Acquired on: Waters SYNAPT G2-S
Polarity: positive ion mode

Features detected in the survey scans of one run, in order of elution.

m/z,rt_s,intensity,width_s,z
231.139,450,4.7e2,25,-
323.184,453,1.4e3,20,-
228.269,453,9.3e2,23,-
346.310,453,6.3e2,28,-
497.267,453,4.3e2,28,-
277.176,453,3.9e2,36,-
214.918,453,3.5e2,56,-
221.152,453,3.4e2,32,-
429.242,453,2.6e2,41,-
433.182,458,7.9e2,28,-
220.936,458,3.9e2,20,-
245.152,458,3.6e2,48,-
174.091,458,3.1e2,84,-
377.192,458,2.6e2,20,-
117.960,461,8.1e2,100,-
187.128,461,5.2e2,64,-
156.891,461,4.6e2,53,-
249.146,461,2.8e2,28,-
305.209,461,2.6e2,40,-
115.965,465,1.6e3,234,-
100.510,465,5.2e2,25,-
305.156,465,3.5e2,89,-
259.167,470,1.3e3,20,-
124.965,470,1.0e3,96,-
289.124,470,1.6e2,25,-
193.131,473,3.9e2,36,-
488.279,473,3.8e2,51,-
303.192,473,2.8e2,33,-
225.110,473,2.7e2,43,-
186.185,478,5.1e2,25,-
140.995,478,3.8e2,97,-
132.056,478,2.9e2,40,-
141.984,481,1.3e3,158,-
253.141,481,6.4e2,28,-
288.923,481,5.2e2,60,-
321.238,481,3.1e2,64,-
291.195,481,2.5e2,33,-
195.121,481,2.1e2,33,-
375.214,486,1.1e3,20,-
175.132,486,8.3e2,16,-
